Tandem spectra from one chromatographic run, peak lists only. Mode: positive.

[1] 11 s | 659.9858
mz,intensity
325.2065,263
327.2185,105
339.1833,235
340.1861,62
341.1990,999
342.2011,205
343.1767,71
343.2163,447
344.2161,113
345.1860,82
345.2291,151
355.1763,98
355.2156,307
356.2239,130
357.1937,189
358.1948,67
359.2329,58
394.8306,47
454.8333,60
534.5383,44
602.0209,176
603.0157,45
622.0197,56
640.9995,48

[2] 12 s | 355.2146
mz,intensity
81.0362,66
91.0233,83
271.8983,47
276.8696,47
355.2145,999

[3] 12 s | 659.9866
mz,intensity
160.9109,48
300.9059,50
323.1906,51
325.2061,146
327.2155,140
339.1854,207
340.1869,150
341.1987,999
342.2072,249
343.2162,305
344.2148,115
345.1966,49
355.1761,123
355.2156,395
356.2180,143
357.1945,272
358.1938,79
359.2149,120
458.8722,58
540.0052,55
602.0239,151
622.0679,50
657.3864,50

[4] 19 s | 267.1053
mz,intensity
91.0219,173
93.0389,97
95.0178,113
105.0393,176
109.0358,167
117.0422,68
121.0716,86
124.9635,156
133.0372,82
135.0522,125
142.0531,93
143.0596,100
145.0748,120
149.0355,107
157.0771,73
159.0904,108
161.0720,94
167.0505,81
171.0095,92
179.0423,68
180.9937,125
183.0100,100
187.0130,76
191.0506,69
193.0617,74
209.0615,140
265.0851,174
267.1053,999

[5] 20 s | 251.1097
mz,intensity
95.0181,141
98.9451,62
105.0399,76
108.9660,79
117.0411,129
119.0573,83
121.0411,78
124.9648,126
131.0612,71
134.9867,63
137.0024,63
137.0694,63
138.9800,69
147.0548,58
151.0495,63
159.0101,61
160.9893,78
162.9825,82
163.0908,64
167.0620,91
171.0577,68
177.0211,65
183.0108,71
185.1109,68
197.0270,66
221.0616,81
225.0276,59
251.1084,999

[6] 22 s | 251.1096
mz,intensity
91.0217,142
95.0168,185
95.0537,94
105.0411,177
107.0543,102
110.9470,152
119.0563,138
121.0363,131
121.0746,129
123.0136,102
131.0560,110
133.0719,101
138.0422,93
142.9760,128
145.0773,133
147.0547,110
149.0356,149
156.9961,93
158.9799,111
159.0537,97
161.0714,93
163.0901,100
165.0667,97
173.0264,99
189.0329,104
197.0290,158
201.0233,99
251.1101,999

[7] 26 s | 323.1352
mz,intensity
91.0224,128
95.0185,193
95.0539,168
107.0558,150
109.0344,168
121.0360,108
131.0623,145
135.0538,195
147.0544,222
149.0697,218
151.0497,170
153.0650,158
157.0754,155
159.0560,152
161.0712,119
165.0662,132
173.0737,122
177.1032,111
179.0168,137
189.1069,142
197.1130,108
201.0236,126
207.0851,114
293.1226,127
305.1225,232
321.1177,450
321.1556,128
323.1361,999

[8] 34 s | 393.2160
mz,intensity
91.0215,19
95.0155,22
107.0549,21
109.0362,20
119.0562,27
151.0507,22
163.0518,22
165.0677,41
179.0477,19
191.0516,18
193.0613,21
207.0804,24
247.1126,28
249.0925,32
251.1090,37
263.1099,48
265.1272,103
331.1776,19
333.1186,21
333.1536,21
335.1340,18
349.1543,24
373.1910,30
375.1687,32
375.2044,39
376.2108,27
391.2003,353
393.2163,999

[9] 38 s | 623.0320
mz,intensity
289.9305,53
331.9442,91
351.9501,65
393.9629,178
413.9700,111
415.9655,113
455.9825,169
457.9797,48
475.9891,187
477.9859,283
478.9857,36
540.0043,781
541.0063,98
558.0149,255
623.0318,999

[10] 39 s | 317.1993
mz,intensity
91.0218,350
93.0375,458
95.0542,372
105.0401,999
107.0554,623
109.0720,416
119.0576,526
131.0578,533
133.0737,760
135.0908,346
137.0688,453
143.0585,601
145.0751,690
147.0907,646
149.0709,406
157.0764,704
159.0938,810
161.0723,672
169.0780,413
171.0954,411
173.0750,323
173.1107,375
175.0906,418
183.0944,315
185.1107,510
197.1113,436
201.1079,326
211.1312,366

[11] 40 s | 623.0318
mz,intensity
269.9210,38
289.9293,53
329.9462,37
331.9436,117
351.9507,71
393.9631,191
395.9597,43
413.9698,122
415.9657,109
455.9818,172
457.9789,58
475.9894,200
477.9856,317
478.9839,38
540.0040,877
541.0071,90
558.0155,288
559.0189,37
623.0314,999

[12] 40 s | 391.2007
mz,intensity
93.0373,27
137.0687,24
143.0611,23
163.0484,24
193.0658,24
205.0663,29
207.0792,49
233.0963,24
247.1146,44
249.0934,30
263.1082,48
265.1210,28
267.0785,23
277.1255,33
291.1388,33
305.1199,27
331.1438,28
333.1564,33
341.1986,32
359.2071,28
361.1565,26
371.1689,25
373.1877,100
375.1683,37
375.2058,86
376.2069,23
389.1844,404
391.2009,999

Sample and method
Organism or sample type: Sarcophyton glaucum
Acquired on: maXis
Extract: dichloromethane-methanol (1:1)
Method: C18 reverse phase, ESI positive, maXis
Material: soft coral, dried
Setting: marine, 5-30 m depth
Project: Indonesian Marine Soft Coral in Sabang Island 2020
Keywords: Diterpenoid, Cembrane, Sabang Island
